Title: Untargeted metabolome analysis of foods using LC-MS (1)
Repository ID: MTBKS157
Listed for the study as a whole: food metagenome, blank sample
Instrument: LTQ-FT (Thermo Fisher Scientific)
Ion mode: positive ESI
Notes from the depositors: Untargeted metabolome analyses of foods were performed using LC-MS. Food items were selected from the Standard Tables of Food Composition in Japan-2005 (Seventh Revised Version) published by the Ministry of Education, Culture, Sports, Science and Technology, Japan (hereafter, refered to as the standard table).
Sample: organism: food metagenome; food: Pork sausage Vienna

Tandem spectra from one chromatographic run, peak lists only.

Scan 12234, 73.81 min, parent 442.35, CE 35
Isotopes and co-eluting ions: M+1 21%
strong (>30%): 239.061 245.286 383.385 423.744 425.013
medium (5-30%): 139.003 143.896 151.013 160.990 175.155 221.112 281.091 307.317 329.212 369.166 373.334 382.743 398.163 400.162 405.908 410.498 419.366

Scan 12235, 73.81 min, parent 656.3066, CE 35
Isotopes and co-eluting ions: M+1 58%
strong (>30%): 310.213 410.362 505.339 520.388 597.568 624.222 625.243 637.492
medium (5-30%): 382.226 385.455 396.178 397.142 401.326 448.214 502.263 509.186 519.424 521.431 576.047 582.238 592.204 638.202

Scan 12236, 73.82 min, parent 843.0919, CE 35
strong (>30%): 532.952 650.494 652.557 659.060 686.790 709.180 767.862 807.025 815.274 824.703 825.337
medium (5-30%): 335.992 497.248 578.403 599.146 605.763 645.414 669.393 698.381 705.148 713.684 798.929

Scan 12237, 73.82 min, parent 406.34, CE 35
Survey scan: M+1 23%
strong (>30%): 360.441

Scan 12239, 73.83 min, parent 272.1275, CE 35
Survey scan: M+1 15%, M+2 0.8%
strong (>30%): 201.006
weak (<5%): 134.999

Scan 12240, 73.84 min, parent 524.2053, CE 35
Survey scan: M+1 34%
strong (>30%): 272.266
medium (5-30%): 365.215 432.280 506.539 507.484

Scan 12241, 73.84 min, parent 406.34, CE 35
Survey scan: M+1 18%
strong (>30%): 360.432
medium (5-30%): 333.389

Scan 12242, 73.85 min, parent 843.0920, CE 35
strong (>30%): 513.572 780.593 825.153
medium (5-30%): 264.237 396.850 445.286 571.965 581.265 585.365 597.284 608.426 614.919 642.378 711.345 734.322 762.847 804.680 805.484 807.499 814.374 823.961 826.681

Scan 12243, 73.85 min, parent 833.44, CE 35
strong (>30%): 815.440
medium (5-30%): 585.293 597.404 680.538
weak (<5%): 797.383

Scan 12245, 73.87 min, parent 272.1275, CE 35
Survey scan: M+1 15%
strong (>30%): 201.005
weak (<5%): 135.042

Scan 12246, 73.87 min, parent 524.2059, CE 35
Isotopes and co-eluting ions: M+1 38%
strong (>30%): 272.246
medium (5-30%): 201.129 491.338 506.409 507.126

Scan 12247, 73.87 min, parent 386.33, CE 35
strong (>30%): 272.173 273.117 327.309
medium (5-30%): 196.979 224.843 368.269 371.159
weak (<5%): 298.111

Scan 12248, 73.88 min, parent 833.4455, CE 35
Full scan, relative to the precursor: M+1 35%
strong (>30%): 815.556
medium (5-30%): 585.289 597.425 680.507

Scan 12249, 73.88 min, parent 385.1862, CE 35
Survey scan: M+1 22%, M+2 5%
strong (>30%): 273.210 327.261
medium (5-30%): 196.843 224.967 243.304 272.297 367.974 371.172

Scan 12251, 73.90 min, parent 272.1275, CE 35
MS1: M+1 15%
strong (>30%): 200.998

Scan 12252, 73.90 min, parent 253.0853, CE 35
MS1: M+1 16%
strong (>30%): 151.034
medium (5-30%): 152.066 225.220 226.046 235.187 237.941 239.104
weak (<5%): 128.878 185.235

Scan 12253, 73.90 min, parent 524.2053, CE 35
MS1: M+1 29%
strong (>30%): 272.260
medium (5-30%): 201.174 506.265 507.412
weak (<5%): 488.035 492.524

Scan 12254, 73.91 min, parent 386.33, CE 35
strong (>30%): 327.360
medium (5-30%): 197.044 224.892 272.209 273.261 326.758 368.182 371.297

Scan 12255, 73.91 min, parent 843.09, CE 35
strong (>30%): 272.144 441.316 557.369 611.946 628.450 728.471 757.359 784.091 825.665
medium (5-30%): 501.352 525.425 659.436 668.383 712.362 729.330 785.166

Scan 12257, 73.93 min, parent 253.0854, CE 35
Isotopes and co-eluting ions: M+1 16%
strong (>30%): 150.977 238.089 253.089
medium (5-30%): 152.060 155.123 183.118 193.010 197.182 198.074 225.014 234.952
weak (<5%): 207.101 217.079

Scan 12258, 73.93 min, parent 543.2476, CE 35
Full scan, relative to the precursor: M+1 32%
strong (>30%): 272.146
medium (5-30%): 201.009
weak (<5%): 525.276

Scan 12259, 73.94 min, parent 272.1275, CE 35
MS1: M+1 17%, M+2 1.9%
strong (>30%): 201.098 202.048
weak (<5%): 174.078 204.123

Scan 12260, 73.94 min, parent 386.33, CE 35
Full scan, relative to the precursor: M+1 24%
strong (>30%): 273.245 327.281
medium (5-30%): 225.050 272.120 368.242
weak (<5%): 371.247

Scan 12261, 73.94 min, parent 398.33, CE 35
strong (>30%): 237.289 339.288 380.152 381.237
medium (5-30%): 137.102 167.153 181.223 184.882 228.085 240.878 255.167 269.147 283.158 297.198 300.010 327.260 337.981 352.093 355.314 357.832 369.416 388.666

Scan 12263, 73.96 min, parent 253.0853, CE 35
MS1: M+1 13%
strong (>30%): 151.061
medium (5-30%): 123.107 128.994 165.122 169.182 178.999 197.137 225.111 235.252 238.190 238.962
weak (<5%): 151.865

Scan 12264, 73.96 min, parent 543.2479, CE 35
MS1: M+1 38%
strong (>30%): 272.137
weak (<5%): 200.933

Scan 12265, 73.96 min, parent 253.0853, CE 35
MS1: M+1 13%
strong (>30%): 151.041
medium (5-30%): 128.995 151.958 167.030 197.115 225.039 235.159 236.182 238.051 239.138
weak (<5%): 180.039 226.180

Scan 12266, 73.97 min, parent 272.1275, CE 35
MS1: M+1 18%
strong (>30%): 201.077 202.038

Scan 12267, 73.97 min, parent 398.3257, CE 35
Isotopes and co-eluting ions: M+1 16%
strong (>30%): 237.208 339.283 354.402
medium (5-30%): 137.024 157.069 213.147 219.183 227.132 228.057 241.194 255.266 269.238 283.235 297.303 338.660 349.209 355.391 379.924 383.143
weak (<5%): 181.150

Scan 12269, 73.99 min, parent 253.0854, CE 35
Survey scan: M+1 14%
strong (>30%): 150.997 152.048 238.079
medium (5-30%): 129.946 139.043 156.979 170.033 193.852 198.060 206.142 212.089 225.115 226.173 236.142 239.130
weak (<5%): 167.039 182.879 211.064 217.193 236.921

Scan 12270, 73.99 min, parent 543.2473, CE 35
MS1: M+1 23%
strong (>30%): 272.107
weak (<5%): 525.279

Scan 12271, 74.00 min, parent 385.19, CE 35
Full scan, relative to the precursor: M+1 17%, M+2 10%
strong (>30%): 272.144
medium (5-30%): 367.253 371.362

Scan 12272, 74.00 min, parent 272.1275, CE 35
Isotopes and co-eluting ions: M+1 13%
strong (>30%): 201.017 202.007
weak (<5%): 134.967

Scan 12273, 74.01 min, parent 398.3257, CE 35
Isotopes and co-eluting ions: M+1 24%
strong (>30%): 339.251 380.274
medium (5-30%): 139.150 156.879 163.053 167.098 171.169 213.223 219.199 237.161 241.099 255.005 269.139 283.181 297.257 355.334
weak (<5%): 123.065 205.087 221.086 227.140 381.292

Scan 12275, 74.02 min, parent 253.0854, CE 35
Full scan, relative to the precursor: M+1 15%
strong (>30%): 151.001
medium (5-30%): 129.123 152.026 168.108 197.067 218.100 236.226 238.173 239.267
weak (<5%): 102.982 213.100 233.284 240.131

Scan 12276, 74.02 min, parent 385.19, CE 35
strong (>30%): 272.208
medium (5-30%): 367.276

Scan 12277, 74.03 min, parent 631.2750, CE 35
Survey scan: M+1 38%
strong (>30%): 581.298 599.333 613.127
medium (5-30%): 416.390 434.196 598.562

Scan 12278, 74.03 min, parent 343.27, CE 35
strong (>30%): 325.294
weak (<5%): 307.240

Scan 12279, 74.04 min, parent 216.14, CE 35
strong (>30%): 130.905
medium (5-30%): 85.921 198.058

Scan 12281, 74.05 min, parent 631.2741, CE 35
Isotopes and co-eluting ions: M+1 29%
strong (>30%): 581.356 599.352 613.132
medium (5-30%): 416.256 434.171

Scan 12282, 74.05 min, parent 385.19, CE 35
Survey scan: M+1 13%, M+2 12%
strong (>30%): 272.160
medium (5-30%): 353.201 367.294

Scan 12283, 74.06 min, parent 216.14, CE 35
strong (>30%): 130.910
medium (5-30%): 85.936
weak (<5%): 112.029

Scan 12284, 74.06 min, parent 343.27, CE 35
strong (>30%): 325.265
medium (5-30%): 307.242

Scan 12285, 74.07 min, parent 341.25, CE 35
strong (>30%): 323.256
weak (<5%): 247.293

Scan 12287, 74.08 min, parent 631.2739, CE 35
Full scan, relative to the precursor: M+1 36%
strong (>30%): 581.404 599.279 613.063
medium (5-30%): 416.370 434.268 580.802
weak (<5%): 432.241

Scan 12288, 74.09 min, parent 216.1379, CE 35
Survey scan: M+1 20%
strong (>30%): 130.978
medium (5-30%): 85.974

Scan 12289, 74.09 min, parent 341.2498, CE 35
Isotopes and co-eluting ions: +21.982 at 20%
strong (>30%): 323.233
medium (5-30%): 247.203
weak (<5%): 305.350

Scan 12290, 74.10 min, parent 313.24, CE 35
strong (>30%): 295.189
medium (5-30%): 227.083 277.288 281.216
weak (<5%): 259.313 284.877

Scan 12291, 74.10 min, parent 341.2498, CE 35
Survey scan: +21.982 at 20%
strong (>30%): 325.297
medium (5-30%): 307.267

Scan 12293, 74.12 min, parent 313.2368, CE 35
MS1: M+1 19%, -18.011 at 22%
strong (>30%): 277.227 295.159
medium (5-30%): 227.009 281.241
weak (<5%): 209.061 259.208

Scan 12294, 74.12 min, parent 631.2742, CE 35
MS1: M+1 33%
strong (>30%): 582.312 600.348 614.065
medium (5-30%): 417.333 434.466 435.422
weak (<5%): 416.355

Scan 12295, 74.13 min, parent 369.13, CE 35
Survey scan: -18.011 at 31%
strong (>30%): 351.134
medium (5-30%): 164.992 280.895 327.228 337.164

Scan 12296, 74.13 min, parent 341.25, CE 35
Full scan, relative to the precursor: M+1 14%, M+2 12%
strong (>30%): 323.266
medium (5-30%): 247.192

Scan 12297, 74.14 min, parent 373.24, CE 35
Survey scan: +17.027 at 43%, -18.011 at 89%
strong (>30%): 219.173 341.011 355.153
medium (5-30%): 254.302 281.033 308.928 313.366 327.182 342.288 356.205 364.346
weak (<5%): 167.177 187.144 211.099 272.260 358.059

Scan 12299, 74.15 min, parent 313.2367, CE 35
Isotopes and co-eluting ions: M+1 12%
strong (>30%): 277.200 295.186
medium (5-30%): 227.118 259.079 281.185

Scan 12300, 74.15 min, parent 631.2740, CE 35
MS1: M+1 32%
strong (>30%): 582.383 600.285 614.149
medium (5-30%): 417.320 433.212
weak (<5%): 416.137 434.308 435.366

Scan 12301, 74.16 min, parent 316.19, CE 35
strong (>30%): 231.053
medium (5-30%): 136.986 171.020 180.144 181.036 189.038 203.146 213.072 298.253
weak (<5%): 299.143

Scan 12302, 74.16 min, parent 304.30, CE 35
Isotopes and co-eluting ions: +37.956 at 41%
strong (>30%): 212.178
medium (5-30%): 286.066 286.923
weak (<5%): 90.972

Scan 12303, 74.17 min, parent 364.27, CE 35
strong (>30%): 227.098
medium (5-30%): 164.051 201.067 346.275

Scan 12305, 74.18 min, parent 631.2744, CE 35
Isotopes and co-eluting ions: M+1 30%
strong (>30%): 582.423 600.270 614.100
medium (5-30%): 417.415 434.036 435.323 581.765
weak (<5%): 583.244
